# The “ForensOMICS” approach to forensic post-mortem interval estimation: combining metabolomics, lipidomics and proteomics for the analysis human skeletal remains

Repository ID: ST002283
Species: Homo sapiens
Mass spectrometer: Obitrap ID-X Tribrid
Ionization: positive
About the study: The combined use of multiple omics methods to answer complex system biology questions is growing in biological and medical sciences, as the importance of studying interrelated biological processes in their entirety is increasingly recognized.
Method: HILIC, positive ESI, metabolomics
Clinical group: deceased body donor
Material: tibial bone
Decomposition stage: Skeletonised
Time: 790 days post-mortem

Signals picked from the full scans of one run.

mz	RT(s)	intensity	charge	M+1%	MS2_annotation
332.3304	133	8.2e5	1	26
298.3461	133	7.6e5	1	20	C20H44N+
304.2991	134	2.9e6	1	25
257.0989	134	6.3e5	1	10
358.2432	134	4.0e5	-	-
223.1535	135	4.4e5	1	10
356.2276	135	4.0e5	1	16	C15H34NO8+
117.1019	135	6.5e5	-	-
267.1796	136	4.5e5	1	18
311.2058	136	5.6e5	1	18	C14H31O7+
333.1878	136	4.5e5	-	-
328.2324	136	4.2e5	-	-
372.2592	138	5.8e5	1	18
114.0910	139	8.9e5	1	6	C6H12NO+
130.1587	139	9.2e5	-	-
126.0546	139	8.4e5	-	-	C6H8NO2+
296.1698	139	4.6e5	-	-	C12H26NO7+
170.1171	139	3.8e5	-	-	C9H16NO2+
266.1381	140	1.0e6	1	15
129.1019	141	5.7e5	-	-	C6H13N2O+
200.2369	142	1.7e6	1	14
230.2474	142	7.1e5	1	15
214.2525	142	5.7e5	1	15
209.1378	144	5.3e5	1	12
312.2010	145	9.8e5	1	12
370.2435	145	3.7e5	-	-
494.8111	146	3.6e5	-	-
430.3885	147	7.2e5	1	28	C25H52NO4+
253.1639	147	5.5e5	1	11	C11H25O6+
297.1901	147	4.7e5	-	-	C13H29O7+
786.5988	147	1.5e6	1	49	C44H85NO8P+
725.5195	147	7.1e5	-	-
385.3788	147	6.3e5	1	24
227.1384	147	4.2e5	1	10	C11H19N2O3+
428.3728	147	3.8e5	1	22	C25H50NO4+
760.5832	148	2.9e6	1	44	PC 34:1, C42H82NO8P [M+H]+
198.1120	148	1.3e6	1	11	C10H16NO3+
758.5677	148	1.1e6	1	46	C42H81NO8P+
126.0545	148	6.2e5	-	-	C6H8NO2+
286.1391	149	5.6e5	-	-	C12H20N3O5+
732.5525	150	1.6e6	1	43
402.3575	150	1.1e6	1	27	C23H48NO4+
774.5625	151	3.9e5	1	51
335.1707	151	1.5e6	1	16	C16H23N4O4+
211.1436	152	4.9e5	-	-	C11H19N2O2+
840.5348	152	4.3e5	2	90
239.1384	152	3.6e5	-	-	C12H19N2O3+
445.3672	153	6.7e5	1	43	C29H49O3+
344.1812	153	3.6e5	-	-
160.1692	154	9.9e5	1	9	C9H22NO+
833.5272	154	7.5e5	2	113
283.1745	155	1.1e7	1	13
344.2275	155	7.4e6	1	15
388.2541	155	6.5e6	1	18
300.2010	155	6.3e6	1	10	C12H26O7 [M+NH4]+
432.2797	155	6.1e6	1	19
476.3057	155	4.9e6	1	21
327.2007	155	3.6e6	1	17
520.3316	155	3.5e6	1	25
261.1303	155	1.8e6	1	12
130.1586	155	1.5e6	-	-
305.1564	155	1.4e6	1	12
256.1749	155	1.0e6	1	13	C10H22O6 [M+NH4]+
371.2276	155	9.5e5	1	18
284.2060	155	7.6e5	-	-
349.1831	155	7.3e5	1	11
393.2101	155	5.1e5	-	-
328.2323	155	4.3e5	-	-
825.0139	155	3.8e5	1	43
267.0946	155	3.8e5	-	-
415.2541	155	3.6e5	1	36	C19H35N4O6+
437.2356	155	3.6e5	1	14
239.1484	156	2.1e7	1	10
133.0856	156	2.5e6	1	8
564.3576	156	2.1e6	1	28
300.2890	157	5.1e6	1	21	C18H38NO2+
173.4574	157	2.3e6	-	-
173.4620	157	2.2e6	-	-
177.1117	157	1.2e6	1	9	C8H17O4+
126.0546	157	9.4e5	-	-	C6H8NO2+
171.1487	157	6.3e5	-	-
256.1285	157	4.8e5	-	-
552.6850	157	4.3e5	-	-
523.3352	157	4.2e5	-	-
581.7004	157	4.0e5	-	-
792.5613	157	4.0e5	-	-
195.1223	157	3.1e7	1	8
130.1587	157	7.3e6	1	7
217.1042	157	4.5e6	1	9
608.3839	157	1.4e6	1	35
652.4100	157	1.3e6	1	28
240.1800	157	1.1e6	-	-
696.4359	157	9.6e5	1	41
146.0597	157	6.9e5	-	-
740.4621	157	6.2e5	1	27
401.2617	157	5.7e5	2	33
826.5198	158	9.8e5	2	95
423.2750	158	5.5e5	2	47
818.0067	158	4.3e5	2	101
784.4886	158	3.6e5	1	40
